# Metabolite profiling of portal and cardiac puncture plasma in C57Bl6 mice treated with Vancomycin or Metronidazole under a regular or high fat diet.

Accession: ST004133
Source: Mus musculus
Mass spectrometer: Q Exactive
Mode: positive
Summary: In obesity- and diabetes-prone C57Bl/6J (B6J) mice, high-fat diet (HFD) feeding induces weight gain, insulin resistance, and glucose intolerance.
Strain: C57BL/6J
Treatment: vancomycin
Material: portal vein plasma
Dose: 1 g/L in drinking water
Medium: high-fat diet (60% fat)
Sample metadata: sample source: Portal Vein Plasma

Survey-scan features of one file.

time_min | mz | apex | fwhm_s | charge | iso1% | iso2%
7.64 | 183.974 | 2.1e5 | 5 | - | - | -
7.64 | 206.039 | 1.9e5 | 3 | - | - | -
7.64 | 146.979 | 1.6e5 | 8 | - | - | -
7.64 | 634.304 | 4.1e5 | 4 | 1 | 41 | 15
7.64 | 151.096 | 2.7e5 | 11 | - | - | -
7.64 | 144.065 | 2.6e5 | 3 | - | - | -
7.64 | 118.064 | 2.2e5 | 10 | - | - | -
7.64 | 396.161 | 2.2e5 | 2 | 1 | 21 | -
7.65 | 140.999 | 2.3e5 | 2 | - | - | -
7.65 | 401.259 | 2.3e5 | 3 | 2 | 43 | -
7.65 | 116.070 | 1.7e5 | 3 | - | - | -
7.65 | 106.086 | 1.5e5 | 4 | - | - | -
7.65 | 612.319 | 2.2e5 | 2 | 1 | 25 | -
7.66 | 550.384 | 1.6e6 | 3 | 1 | 36 | -
7.66 | 102.127 | 1.2e6 | 2 | - | - | -
7.66 | 180.903 | 1.2e6 | 2 | - | - | -
7.66 | 443.270 | 4.4e5 | 4 | 2 | 45 | -
7.66 | 572.366 | 3.4e5 | 3 | 1 | 35 | -
7.66 | 248.890 | 2.5e5 | 2 | - | - | -
7.66 | 590.355 | 2.4e5 | 2 | 1 | 34 | -
7.66 | 76.075 | 1.5e5 | 2 | - | - | -
7.66 | 158.921 | 1.5e6 | 2 | - | - | -
7.66 | 242.924 | 7.1e5 | 2 | - | - | -
7.66 | 650.278 | 2.9e5 | 2 | 1 | 32 | -
7.66 | 628.294 | 2.8e5 | 2 | 1 | 29 | -
7.66 | 584.289 | 2.6e5 | 3 | 1 | 31 | -
7.67 | 538.384 | 2.2e6 | 3 | 1 | 29 | -
7.67 | 196.877 | 1.6e6 | 2 | - | - | -
7.67 | 588.339 | 6.0e5 | 3 | 1 | 29 | -
7.67 | 189.051 | 3.5e5 | 3 | - | - | -
7.67 | 264.863 | 2.9e5 | 2 | - | - | -
7.67 | 198.875 | 2.4e5 | 2 | - | - | -
7.67 | 480.342 | 2.0e5 | 3 | 1 | 31 | -
7.67 | 277.103 | 1.6e5 | 3 | - | - | -
7.67 | 124.922 | 2.4e6 | 1 | - | - | -
7.67 | 258.897 | 1.4e6 | 2 | 1 | 4 | 15
7.67 | 576.339 | 6.7e5 | 3 | 1 | 29 | 12
7.67 | 106.950 | 6.0e5 | 8 | - | - | -
7.67 | 233.077 | 3.4e5 | 4 | - | - | -
7.67 | 348.824 | 1.6e5 | 2 | - | - | -
7.67 | 410.845 | 1.6e5 | 2 | - | - | -
7.67 | 454.236 | 1.5e5 | 3 | - | - | -
7.68 | 342.858 | 3.2e5 | 3 | - | - | -
7.68 | 174.895 | 2.6e6 | 5 | - | - | -
7.68 | 280.837 | 5.0e5 | 2 | - | - | -
7.68 | 176.893 | 4.1e5 | 4 | - | - | -
7.68 | 448.759 | 1.7e5 | 3 | - | - | -
7.68 | 190.911 | 2.6e6 | 5 | 1 | 2 | 17
7.68 | 426.819 | 3.8e5 | 5 | - | - | -
7.68 | 644.268 | 3.6e5 | 2 | 1 | 37 | -
7.68 | 464.199 | 2.7e5 | 3 | 2 | 50 | -
7.69 | 214.849 | 7.8e5 | 4 | - | - | -
7.69 | 296.811 | 7.4e5 | 3 | - | - | -
7.69 | 364.798 | 3.4e5 | 2 | - | - | -
7.69 | 453.734 | 3.1e5 | 3 | 1 | 9 | -
7.69 | 510.780 | 3.1e5 | 4 | - | - | -
7.69 | 382.770 | 1.9e5 | 3 | - | - | -
7.69 | 612.711 | 2.3e5 | 3 | - | - | -
7.69 | 298.809 | 2.2e5 | 3 | - | - | -
7.69 | 548.694 | 1.8e5 | 2 | - | - | -
7.69 | 594.741 | 1.6e5 | 3 | - | - | -
7.70 | 358.832 | 1.3e6 | 4 | 1 | 6 | 31
7.70 | 442.793 | 1.3e6 | 4 | - | - | -
7.70 | 380.772 | 5.0e5 | 3 | - | - | -
7.70 | 126.920 | 3.8e5 | 4 | - | - | -
7.70 | 100.075 | 2.3e5 | 15 | - | - | -
7.70 | 626.688 | 5.8e5 | 3 | - | - | -
7.70 | 444.791 | 4.9e5 | 3 | - | - | -
7.70 | 528.753 | 4.6e5 | 3 | - | - | -
7.70 | 610.713 | 4.3e5 | 3 | - | - | -
7.70 | 710.647 | 3.8e5 | 2 | - | - | -
7.70 | 628.686 | 3.5e5 | 3 | - | - | -
7.70 | 210.881 | 3.1e5 | 3 | - | - | -
7.70 | 462.764 | 2.6e5 | 2 | - | - | -
7.70 | 780.632 | 1.9e5 | 2 | - | - | -
7.70 | 210.939 | 1.6e5 | 3 | - | - | -
7.71 | 542.728 | 2.2e6 | 3 | 1 | 11 | 63
7.71 | 374.806 | 1.8e6 | 3 | 1 | 5 | 31
7.71 | 294.841 | 7.2e5 | 3 | - | - | -
7.71 | 694.673 | 3.1e5 | 3 | - | - | -
7.71 | 690.250 | 2.9e5 | 3 | 1 | 51 | -
7.71 | 712.645 | 2.4e5 | 2 | - | - | -
7.71 | 778.634 | 2.3e5 | 2 | - | - | -
7.71 | 546.724 | 2.2e5 | 3 | - | - | -
7.71 | 796.606 | 2.0e5 | 2 | - | - | -
7.71 | 464.733 | 1.8e5 | 3 | - | - | -
7.71 | 526.755 | 9.6e5 | 4 | - | - | -
7.71 | 794.608 | 3.3e5 | 2 | - | - | -
7.71 | 696.672 | 2.6e5 | 2 | - | - | -
7.72 | 642.252 | 2.1e6 | 3 | - | - | -
7.72 | 730.243 | 1.9e6 | 3 | 1 | 36 | 25
7.72 | 105.110 | 1.3e6 | 5 | 1 | 8 | -
7.72 | 252.044 | 7.9e5 | 4 | 1 | 14 | -
7.72 | 586.324 | 3.8e5 | 3 | 1 | 35 | -
7.72 | 644.249 | 3.5e5 | 2 | - | - | -
7.72 | 79.989 | 3.4e5 | 5 | - | - | -
7.72 | 124.928 | 2.9e5 | 4 | - | - | -
7.72 | 209.886 | 1.7e5 | 3 | - | - | -
7.72 | 726.212 | 5.5e5 | 3 | 1 | 33 | -
7.72 | 714.269 | 5.5e5 | 4 | - | - | -
7.72 | 798.230 | 2.5e5 | 3 | 1 | 23 | -
7.72 | 71.808 | 2.0e5 | 3 | - | - | -
7.72 | 120.065 | 2.2e6 | 1 | - | - | -
7.72 | 630.309 | 1.3e6 | 4 | 1 | 35 | 13
7.73 | 643.255 | 6.5e5 | 4 | - | - | -
7.73 | 279.936 | 4.9e5 | 3 | - | - | -
7.73 | 561.292 | 3.0e5 | 3 | - | - | -
7.73 | 750.210 | 2.2e5 | 3 | - | - | -
7.73 | 549.372 | 2.0e5 | 3 | - | - | -
7.73 | 702.212 | 1.7e5 | 2 | - | - | -
7.73 | 618.252 | 7.2e5 | 3 | 1 | 30 | 18
7.73 | 506.355 | 2.6e5 | 4 | - | - | -
7.73 | 585.312 | 2.5e5 | 3 | - | - | -
7.73 | 207.206 | 2.2e5 | 4 | - | - | -
7.73 | 130.122 | 2.0e5 | 3 | - | - | -
7.73 | 734.238 | 1.9e5 | 3 | - | - | -
7.74 | 666.252 | 8.0e5 | 3 | 1 | 34 | 19
7.74 | 131.090 | 3.3e5 | 4 | - | - | -
7.74 | 715.273 | 2.3e5 | 3 | 1 | 51 | -
7.74 | 710.238 | 1.8e5 | 4 | - | - | -
7.74 | 86.096 | 1.5e6 | 4 | 1 | 4 | -
7.74 | 184.072 | 5.3e5 | 5 | - | - | -
7.74 | 345.887 | 2.9e5 | 3 | - | - | -
7.75 | 261.926 | 5.9e5 | 3 | - | - | -
7.75 | 363.897 | 3.2e5 | 3 | - | - | -
7.75 | 556.276 | 3.0e5 | 4 | 1 | 19 | -
7.75 | 347.923 | 2.8e5 | 3 | - | - | -
7.75 | 263.963 | 2.3e5 | 3 | - | - | -
7.75 | 329.913 | 2.0e5 | 3 | - | - | -
7.75 | 719.335 | 1.7e5 | 2 | - | - | -
7.75 | 223.971 | 1.4e6 | 3 | 1 | 4 | 16
7.75 | 584.307 | 7.0e5 | 4 | - | - | -
7.75 | 179.981 | 2.4e5 | 3 | - | - | -
7.76 | 644.269 | 6.5e5 | 4 | 1 | 30 | -
7.76 | 650.278 | 3.3e5 | 3 | - | - | -
7.77 | 130.049 | 1.8e6 | 3 | 1 | 6 | -
7.77 | 566.317 | 1.4e6 | 3 | 1 | 28 | -
7.77 | 180.002 | 1.2e6 | 3 | 1 | 3 | 9
7.77 | 102.054 | 1.2e6 | 3 | - | - | -
7.77 | 74.060 | 6.6e5 | 3 | - | - | -
7.77 | 245.952 | 4.7e5 | 3 | - | - | -
7.77 | 130.085 | 3.2e5 | 2 | - | - | -
7.77 | 247.127 | 1.9e5 | 4 | - | - | -
7.77 | 164.028 | 2.6e5 | 3 | - | - | -
7.78 | 548.308 | 1.3e6 | 3 | 1 | 33 | 10
7.78 | 207.997 | 6.6e5 | 3 | - | - | -
7.78 | 84.044 | 2.4e5 | 4 | - | - | -
7.78 | 192.023 | 1.8e5 | 3 | - | - | -
7.78 | 628.294 | 5.3e5 | 3 | 1 | 28 | -
7.78 | 532.277 | 2.4e5 | 3 | 1 | 32 | -
7.78 | 180.903 | 1.9e5 | 3 | - | - | -
7.78 | 712.253 | 1.7e5 | 3 | - | - | -
7.79 | 106.049 | 9.9e5 | 1 | - | - | -
7.79 | 282.117 | 2.9e5 | 3 | - | - | -
7.79 | 612.319 | 1.6e5 | 3 | - | - | -
7.80 | 626.278 | 5.6e5 | 3 | 1 | 27 | -
7.80 | 532.334 | 3.1e5 | 3 | 1 | 31 | -
7.80 | 115.122 | 1.6e5 | 3 | - | - | -
7.80 | 150.112 | 4.7e5 | 3 | - | - | -
7.80 | 242.924 | 2.1e5 | 3 | - | - | -
7.81 | 130.086 | 6.0e5 | 4 | - | - | -
7.81 | 181.961 | 4.7e5 | 3 | - | - | -
7.81 | 502.324 | 2.2e5 | 2 | - | - | -
7.81 | 423.272 | 1.6e5 | 2 | - | - | -
7.81 | 560.289 | 8.4e5 | 3 | 1 | 33 | -
7.81 | 610.304 | 2.9e5 | 3 | 1 | 31 | -
7.81 | 603.281 | 2.2e5 | 5 | - | - | -
7.82 | 246.168 | 9.0e5 | 5 | - | - | -
7.82 | 150.013 | 5.0e5 | 4 | - | - | -
7.82 | 130.082 | 2.1e5 | 5 | - | - | -
7.83 | 165.987 | 8.0e5 | 5 | - | - | -
7.83 | 478.327 | 4.2e5 | 4 | - | - | -
7.83 | 88.039 | 3.9e5 | 4 | - | - | -
7.83 | 509.340 | 2.3e5 | 3 | - | - | -
7.83 | 599.435 | 1.9e5 | 4 | - | - | -
7.84 | 508.337 | 6.6e5 | 4 | - | - | -
7.84 | 777.980 | 3.0e5 | 3 | 2 | 84 | -
7.84 | 521.299 | 2.3e5 | 3 | - | - | -
7.84 | 107.053 | 2.2e5 | 3 | - | - | -
7.85 | 510.389 | 4.8e5 | 3 | 1 | 27 | -
7.85 | 523.345 | 4.7e5 | 2 | - | - | -
7.85 | 318.189 | 3.5e5 | 4 | - | - | -
7.85 | 124.082 | 7.0e5 | 4 | - | - | -
7.85 | 465.283 | 5.1e5 | 4 | 2 | 38 | -
7.85 | 140.999 | 3.0e5 | 8 | - | - | -
7.85 | 765.980 | 2.9e5 | 1 | 2 | 85 | -
7.85 | 124.333 | 1.6e5 | 3 | - | - | -
7.85 | 159.978 | 1.6e5 | 5 | - | - | -
7.85 | 86.096 | 7.5e5 | 2 | - | - | -
7.85 | 502.325 | 2.6e5 | 1 | - | - | -
7.85 | 114.091 | 1.8e5 | 6 | - | - | -
7.86 | 537.294 | 4.9e5 | 5 | - | - | -
7.86 | 479.331 | 2.3e5 | 3 | - | - | -
7.86 | 118.064 | 2.3e5 | 28 | - | - | -
7.86 | 540.363 | 8.9e5 | 3 | 1 | 24 | -
7.86 | 602.279 | 6.6e5 | 7 | - | - | -
7.87 | 540.303 | 1.5e5 | 5 | - | - | -
7.87 | 586.305 | 6.3e5 | 8 | 1 | 33 | -
7.87 | 556.276 | 1.9e5 | 4 | - | - | -
7.87 | 245.148 | 1.9e5 | 3 | - | - | -
